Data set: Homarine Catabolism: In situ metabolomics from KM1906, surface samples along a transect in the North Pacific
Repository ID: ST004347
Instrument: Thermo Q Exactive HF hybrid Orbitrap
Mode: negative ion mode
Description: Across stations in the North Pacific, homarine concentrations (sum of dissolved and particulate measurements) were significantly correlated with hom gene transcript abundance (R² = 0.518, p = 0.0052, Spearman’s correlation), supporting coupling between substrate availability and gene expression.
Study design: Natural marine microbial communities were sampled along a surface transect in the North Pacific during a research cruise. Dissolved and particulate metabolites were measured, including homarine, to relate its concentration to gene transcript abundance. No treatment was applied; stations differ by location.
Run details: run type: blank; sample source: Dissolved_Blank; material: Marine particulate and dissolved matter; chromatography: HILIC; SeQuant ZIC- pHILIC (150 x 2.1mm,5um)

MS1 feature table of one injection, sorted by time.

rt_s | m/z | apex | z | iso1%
756 | 145.013 | 5.2e4 | - | -
756 | 192.998 | 2.4e5 | - | -
756 | 170.009 | 1.5e5 | - | -
756 | 122.024 | 6.2e4 | - | -
757 | 61.115 | 2.1e5 | - | -
757 | 138.019 | 1.6e5 | - | -
757 | 172.019 | 6.1e4 | - | -
758 | 212.133 | 1.4e5 | - | -
758 | 227.034 | 1.1e5 | - | -
758 | 126.904 | 7.1e4 | - | -
758 | 294.888 | 5.6e4 | - | -
760 | 235.121 | 1.1e5 | - | -
760 | 293.891 | 9.0e4 | - | -
760 | 113.060 | 8.2e4 | - | -
761 | 87.008 | 7.1e4 | - | -
761 | 414.876 | 5.9e4 | - | -
761 | 135.035 | 5.6e4 | - | -
762 | 107.043 | 1.3e5 | - | -
762 | 196.936 | 9.6e4 | - | -
762 | 254.907 | 7.4e4 | - | -
763 | 222.915 | 1.6e5 | - | -
763 | 215.083 | 7.4e4 | - | -
764 | 262.908 | 1.1e5 | - | -
764 | 227.037 | 9.6e4 | - | -
764 | 143.070 | 8.8e4 | - | -
764 | 228.915 | 7.7e4 | - | -
765 | 122.966 | 2.6e5 | - | -
765 | 212.235 | 2.0e5 | - | -
765 | 322.886 | 1.2e5 | - | -
765 | 180.958 | 9.0e4 | - | -
765 | 112.998 | 6.2e4 | - | -
766 | 74.993 | 5.4e4 | - | -
766 | 169.086 | 4.6e4 | - | -
767 | 130.998 | 6.1e4 | - | -
767 | 160.025 | 5.8e4 | - | -
767 | 93.018 | 5.4e4 | - | -
767 | 117.928 | 4.0e4 | - | -
768 | 65.013 | 2.9e5 | - | -
768 | 68.013 | 2.7e5 | - | -
768 | 66.009 | 2.2e5 | - | -
768 | 86.024 | 1.8e5 | - | -
768 | 111.055 | 1.5e5 | - | -
768 | 110.035 | 1.2e5 | - | -
768 | 121.040 | 9.7e4 | - | -
768 | 97.040 | 8.3e4 | - | -
768 | 137.035 | 8.2e4 | - | -
768 | 204.913 | 7.6e4 | - | -
768 | 244.906 | 5.5e4 | - | -
769 | 148.051 | 2.6e5 | - | -
769 | 120.056 | 2.3e5 | - | -
769 | 92.024 | 2.3e5 | - | -
769 | 171.067 | 2.2e5 | - | -
769 | 134.035 | 2.2e5 | - | -
769 | 122.035 | 2.1e5 | - | -
769 | 163.062 | 2.0e5 | - | -
769 | 136.051 | 2.0e5 | - | -
769 | 82.029 | 1.9e5 | - | -
769 | 157.051 | 1.9e5 | - | -
769 | 131.035 | 1.9e5 | - | -
769 | 130.040 | 1.8e5 | - | -
769 | 121.051 | 1.8e5 | - | -
769 | 118.040 | 1.8e5 | - | -
769 | 81.045 | 1.6e5 | - | -
769 | 123.055 | 1.6e5 | - | -
769 | 105.045 | 1.5e5 | - | -
769 | 124.051 | 1.5e5 | - | -
769 | 107.024 | 1.4e5 | - | -
769 | 65.997 | 1.3e5 | - | -
769 | 147.067 | 1.3e5 | - | -
769 | 162.066 | 1.3e5 | - | -
769 | 95.024 | 1.2e5 | - | -
769 | 93.008 | 1.1e5 | - | -
769 | 108.019 | 1.1e5 | - | -
769 | 175.062 | 9.4e4 | - | -
769 | 256.915 | 9.4e4 | - | -
769 | 354.866 | 8.4e4 | - | -
769 | 111.019 | 8.4e4 | - | -
769 | 94.029 | 5.5e4 | - | -
769 | 96.008 | 5.5e4 | - | -
769 | 123.974 | 4.3e4 | - | -
770 | 133.051 | 2.1e5 | - | -
770 | 186.078 | 1.3e5 | - | -
770 | 177.077 | 1.1e5 | - | -
770 | 332.884 | 6.9e4 | - | -
770 | 123.928 | 4.3e4 | - | -
771 | 358.881 | 1.5e5 | - | -
771 | 123.997 | 4.4e4 | - | -
772 | 406.868 | 5.2e4 | - | -
774 | 161.046 | 4.7e4 | - | -
775 | 99.019 | 7.3e4 | - | -
775 | 144.056 | 5.7e4 | - | -
775 | 163.024 | 5.4e4 | - | -
775 | 334.896 | 5.0e4 | - | -
776 | 122.035 | 1.1e5 | - | -
776 | 414.876 | 8.2e4 | - | -
776 | 189.078 | 7.6e4 | - | -
776 | 136.936 | 4.8e4 | - | -
776 | 123.974 | 4.7e4 | - | -
777 | 187.062 | 5.5e4 | - | -
777 | 177.078 | 5.3e4 | - | -
778 | 144.975 | 1.5e5 | - | -
778 | 166.022 | 8.9e4 | - | -
779 | 61.115 | 1.6e5 | - | -
779 | 245.012 | 1.1e5 | - | -
779 | 199.170 | 1.1e5 | - | -
780 | 194.996 | 9.3e4 | - | -
780 | 206.950 | 5.9e4 | - | -
780 | 137.035 | 5.4e4 | - | -
783 | 211.912 | 3.3e5 | - | -
783 | 212.241 | 1.4e5 | - | -
783 | 227.032 | 9.5e4 | - | -
783 | 61.970 | 6.1e4 | - | -
784 | 294.904 | 1.3e5 | - | -
784 | 212.131 | 1.3e5 | - | -
784 | 227.035 | 9.5e4 | - | -
784 | 398.873 | 8.8e4 | - | -
784 | 254.907 | 7.7e4 | - | -
785 | 215.082 | 5.7e4 | - | -
785 | 129.018 | 5.0e4 | - | -
786 | 87.008 | 8.9e4 | - | -
786 | 268.925 | 6.0e4 | - | -
787 | 294.888 | 7.3e4 | - | -
787 | 208.934 | 6.6e4 | - | -
788 | 92.024 | 2.6e5 | - | -
788 | 148.051 | 2.3e5 | - | -
788 | 105.045 | 2.3e5 | - | -
788 | 131.035 | 2.2e5 | - | -
788 | 130.040 | 2.1e5 | - | -
788 | 136.051 | 2.1e5 | - | -
788 | 163.062 | 2.0e5 | - | -
788 | 123.055 | 1.9e5 | - | -
788 | 171.067 | 1.8e5 | - | -
788 | 120.056 | 1.8e5 | - | -
788 | 150.066 | 1.8e5 | - | -
788 | 157.051 | 1.6e5 | - | -
788 | 186.078 | 1.2e5 | - | -
788 | 115.003 | 1.1e5 | - | -
788 | 138.066 | 1.0e5 | - | -
788 | 111.019 | 9.9e4 | - | -
788 | 90.009 | 9.8e4 | - | -
788 | 108.019 | 9.7e4 | - | -
788 | 93.008 | 9.7e4 | - | -
788 | 137.035 | 9.6e4 | - | -
788 | 146.071 | 8.0e4 | - | -
788 | 169.086 | 7.7e4 | - | -
788 | 97.040 | 7.6e4 | - | -
788 | 121.040 | 7.3e4 | - | -
788 | 135.035 | 6.9e4 | - | -
788 | 113.060 | 6.9e4 | - | -
788 | 72.008 | 5.0e4 | - | -
788 | 93.019 | 4.9e4 | - | -
789 | 68.013 | 2.5e5 | - | -
789 | 82.029 | 2.2e5 | - | -
789 | 162.066 | 1.3e5 | - | -
789 | 74.024 | 9.8e4 | - | -
789 | 125.035 | 7.3e4 | - | -
789 | 140.977 | 7.2e4 | - | -
789 | 96.008 | 6.3e4 | - | -
790 | 67.029 | 7.0e4 | - | -
790 | 61.115 | 1.8e5 | - | -
790 | 157.011 | 7.8e4 | - | -
790 | 99.019 | 5.2e4 | - | -
790 | 328.879 | 5.0e4 | - | -
792 | 166.957 | 1.7e5 | - | -
792 | 212.018 | 1.4e5 | - | -
792 | 212.133 | 1.4e5 | - | -
792 | 256.915 | 5.8e4 | - | -
793 | 146.097 | 5.8e4 | - | -
793 | 514.836 | 4.9e4 | - | -
796 | 99.044 | 6.1e4 | - | -
796 | 74.992 | 5.7e4 | - | -
796 | 150.937 | 5.5e4 | - | -
796 | 158.016 | 5.4e4 | - | -
797 | 152.985 | 8.1e4 | - | -
797 | 206.163 | 7.7e4 | - | -
797 | 123.995 | 4.8e4 | - | -
797 | 135.970 | 3.7e4 | - | -
798 | 212.876 | 1.2e5 | - | -
799 | 198.968 | 9.3e4 | - | -
799 | 208.934 | 6.5e4 | - | -
799 | 256.915 | 6.5e4 | - | -
800 | 145.051 | 3.1e5 | - | -
800 | 65.997 | 1.0e5 | - | -
800 | 97.040 | 6.3e4 | - | -
801 | 177.078 | 6.5e4 | - | -
801 | 215.083 | 5.4e4 | - | -
802 | 212.015 | 1.1e5 | - | -
803 | 280.903 | 4.5e4 | - | -
803 | 354.867 | 4.5e4 | - | -
804 | 111.019 | 5.4e4 | - | -
805 | 227.032 | 9.9e4 | - | -
805 | 334.896 | 6.3e4 | - | -
806 | 134.972 | 2.3e5 | - | -
806 | 276.932 | 1.3e5 | - | -
806 | 113.060 | 6.8e4 | - | -
806 | 63.961 | 6.2e4 | - | -
806 | 196.936 | 4.9e4 | - | -
808 | 212.017 | 1.2e5 | - | -
808 | 147.067 | 1.1e5 | - | -
808 | 144.056 | 7.3e4 | - | -
808 | 137.035 | 7.2e4 | - | -
808 | 150.937 | 6.3e4 | - | -
808 | 87.019 | 4.1e4 | - | -
809 | 337.898 | 6.8e4 | - | -
809 | 380.862 | 6.0e4 | - | -
809 | 123.972 | 5.2e4 | - | -
810 | 261.150 | 4.8e4 | - | -
811 | 436.858 | 1.0e5 | - | -
811 | 420.855 | 8.4e4 | - | -
812 | 212.132 | 1.4e5 | - | -
812 | 458.840 | 1.0e5 | - | -
813 | 61.115 | 1.6e5 | - | -
813 | 74.992 | 7.5e4 | - | -
813 | 78.958 | 6.9e4 | - | -
814 | 336.899 | 2.5e5 | - | -
814 | 312.899 | 7.0e4 | - | -
814 | 143.070 | 6.6e4 | - | -
814 | 157.086 | 5.5e4 | - | -
815 | 206.163 | 5.0e4 | - | -
816 | 211.912 | 3.4e5 | - | -
816 | 212.240 | 1.7e5 | - | -
816 | 108.019 | 8.4e4 | - | -
816 | 414.876 | 8.0e4 | - | -
816 | 111.019 | 7.0e4 | - | -
816 | 125.035 | 6.7e4 | - | -
816 | 121.043 | 6.2e4 | - | -
816 | 172.062 | 5.4e4 | - | -
816 | 123.995 | 5.3e4 | - | -
817 | 68.013 | 2.7e5 | - | -
817 | 65.013 | 2.6e5 | - | -
817 | 66.009 | 1.2e5 | - | -
817 | 74.024 | 1.1e5 | - | -
817 | 88.003 | 8.7e4 | - | -
817 | 116.034 | 8.4e4 | - | -
817 | 100.039 | 7.5e4 | - | -
817 | 94.029 | 7.4e4 | - | -
817 | 177.078 | 7.0e4 | - | -
817 | 134.071 | 5.8e4 | - | -
818 | 91.029 | 3.4e5 | - | -
818 | 320.896 | 1.1e5 | - | -
818 | 90.009 | 8.6e4 | - | -
818 | 189.078 | 8.3e4 | - | -
818 | 146.071 | 8.2e4 | - | -
818 | 173.082 | 5.1e4 | - | -
819 | 162.066 | 1.1e5 | - | -
819 | 121.040 | 8.4e4 | - | -
819 | 93.008 | 7.1e4 | - | -
819 | 99.019 | 5.2e4 | - | -
821 | 61.115 | 1.5e5 | - | -
821 | 536.817 | 5.5e4 | - | -
822 | 195.939 | 7.5e4 | - | -
823 | 182.009 | 6.6e4 | - | -
824 | 398.873 | 1.0e5 | - | -
824 | 146.097 | 6.1e4 | - | -
825 | 203.985 | 6.9e4 | - | -
826 | 79.956 | 8.9e4 | - | -
827 | 118.998 | 2.1e5 | - | -
827 | 212.016 | 1.4e5 | - | -
827 | 114.019 | 9.1e4 | - | -
827 | 146.024 | 5.7e4 | - | -
828 | 136.051 | 2.2e5 | - | -
828 | 155.988 | 1.9e5 | - | -
828 | 149.008 | 1.6e5 | - | -
828 | 110.035 | 1.4e5 | - | -
828 | 201.985 | 8.1e4 | - | -
828 | 67.029 | 6.1e4 | - | -
828 | 96.008 | 5.7e4 | - | -
829 | 258.921 | 2.1e5 | - | -
830 | 131.035 | 3.0e5 | - | -
830 | 147.067 | 1.2e5 | - | -
830 | 189.078 | 1.2e5 | - | -
830 | 227.031 | 1.1e5 | - | -
830 | 97.040 | 9.3e4 | - | -
830 | 156.996 | 8.6e4 | - | -
830 | 99.019 | 7.3e4 | - | -
830 | 112.998 | 6.7e4 | - | -
830 | 143.070 | 6.0e4 | - | -
830 | 93.017 | 5.6e4 | - | -
831 | 262.961 | 2.3e5 | - | -
831 | 171.067 | 1.8e5 | - | -
831 | 122.035 | 1.7e5 | - | -
831 | 376.948 | 9.9e4 | - | -
831 | 125.035 | 9.2e4 | - | -
831 | 137.035 | 7.3e4 | - | -
832 | 328.933 | 1.4e5 | - | -
832 | 220.976 | 1.4e5 | - | -
833 | 171.983 | 9.1e4 | - | -
833 | 63.961 | 5.7e4 | - | -
834 | 234.921 | 9.6e4 | - | -
835 | 375.953 | 1.3e5 | - | -
835 | 96.968 | 1.2e5 | - | -
835 | 436.858 | 8.8e4 | - | -
835 | 235.121 | 7.8e4 | - | -
835 | 211.915 | 6.4e4 | - | -
835 | 370.869 | 4.7e4 | - | -
836 | 72.008 | 4.8e4 | - | -
836 | 127.039 | 4.6e4 | - | -
837 | 216.921 | 8.3e4 | - | -
837 | 115.003 | 7.8e4 | - | -
837 | 157.011 | 7.7e4 | - | -
837 | 414.876 | 6.9e4 | - | -
838 | 298.914 | 2.0e5 | - | -
838 | 212.018 | 1.4e5 | - | -
838 | 227.035 | 9.5e4 | - | -
838 | 180.958 | 6.4e4 | - | -
839 | 204.913 | 8.5e4 | - | -
839 | 204.496 | 5.7e4 | - | -
839 | 335.902 | 5.4e4 | - | -
839 | 82.029 | 3.4e5 | - | -
839 | 163.062 | 3.1e5 | - | -
839 | 120.056 | 2.9e5 | - | -
839 | 148.051 | 2.9e5 | - | -
839 | 131.035 | 2.9e5 | - | -
839 | 65.013 | 2.8e5 | - | -
839 | 122.035 | 2.8e5 | - | -
839 | 130.040 | 2.4e5 | - | -
839 | 123.055 | 2.4e5 | - | -
839 | 110.035 | 2.4e5 | - | -
839 | 134.035 | 2.3e5 | - | -
839 | 111.055 | 2.2e5 | - | -
839 | 159.067 | 2.2e5 | - | -
839 | 171.067 | 2.2e5 | - | -
839 | 86.024 | 2.1e5 | - | -
839 | 175.062 | 2.1e5 | - | -
839 | 95.024 | 2.0e5 | - | -
839 | 150.066 | 2.0e5 | - | -
839 | 124.051 | 1.6e5 | - | -
839 | 125.035 | 1.6e5 | - | -
839 | 186.078 | 1.4e5 | - | -
839 | 177.078 | 1.4e5 | - | -
839 | 138.066 | 1.3e5 | - | -
839 | 147.067 | 1.2e5 | - | -
839 | 137.035 | 1.1e5 | - | -
839 | 90.009 | 1.0e5 | - | -
839 | 121.040 | 8.6e4 | - | -
839 | 133.040 | 7.5e4 | - | -
839 | 113.060 | 6.0e4 | - | -
839 | 100.039 | 6.0e4 | - | -
840 | 121.051 | 2.6e5 | - | -
840 | 105.045 | 2.5e5 | - | -
840 | 157.051 | 2.4e5 | - | -
840 | 133.051 | 2.1e5 | - | -
840 | 118.040 | 2.0e5 | - | -
840 | 162.066 | 1.3e5 | - | -
840 | 173.083 | 9.3e4 | - | -
840 | 94.029 | 7.8e4 | - | -
840 | 114.019 | 7.3e4 | - | -
841 | 280.903 | 6.4e4 | - | -
841 | 61.027 | 5.7e4 | - | -
841 | 91.980 | 5.5e4 | - | -
841 | 169.086 | 4.8e4 | - | -
842 | 182.009 | 1.0e5 | - | -
842 | 420.855 | 8.2e4 | - | -
842 | 95.975 | 7.0e4 | - | -
843 | 198.954 | 1.3e5 | - | -
843 | 165.040 | 4.1e4 | - | -
844 | 216.934 | 7.9e4 | - | -
844 | 127.039 | 5.3e4 | - | -
844 | 171.102 | 4.0e4 | - | -
845 | 138.970 | 3.3e5 | - | -
845 | 112.998 | 5.4e4 | - | -
846 | 212.016 | 1.3e5 | - | -
847 | 130.040 | 2.6e5 | - | -
847 | 133.051 | 2.0e5 | - | -
847 | 90.009 | 1.4e5 | - | -
847 | 222.007 | 8.6e4 | - | -
847 | 125.035 | 8.4e4 | - | -
847 | 215.083 | 6.0e4 | - | -
848 | 134.035 | 2.4e5 | - | -
848 | 211.912 | 2.3e5 | - | -
848 | 121.051 | 2.2e5 | - | -
848 | 124.051 | 1.7e5 | - | -
848 | 189.078 | 1.5e5 | - | -
848 | 97.040 | 1.1e5 | - | -
848 | 110.969 | 1.1e5 | - | -
848 | 200.965 | 1.0e5 | - | -
848 | 137.035 | 9.0e4 | - | -
848 | 121.040 | 8.1e4 | - | -
848 | 146.097 | 5.5e4 | - | -
849 | 210.972 | 2.8e5 | - | -
849 | 150.962 | 1.3e5 | - | -
849 | 114.019 | 1.1e5 | - | -
849 | 160.051 | 9.0e4 | - | -
849 | 314.889 | 7.5e4 | - | -
850 | 340.931 | 2.4e5 | - | -
850 | 224.906 | 1.0e5 | - | -
850 | 209.975 | 7.4e4 | - | -
850 | 91.980 | 5.3e4 | - | -
850 | 249.150 | 4.6e4 | - | -
851 | 270.939 | 1.1e5 | - | -
851 | 208.937 | 9.9e4 | - | -
851 | 192.910 | 5.4e4 | - | -
852 | 366.927 | 1.9e5 | - | -
852 | 287.953 | 1.4e5 | - | -
853 | 348.916 | 6.5e4 | - | -
854 | 180.981 | 1.2e5 | - | -
854 | 89.023 | 1.0e5 | - | -
854 | 227.032 | 9.5e4 | - | -
854 | 158.934 | 2.7e5 | - | -
854 | 61.998 | 2.6e5 | - | -
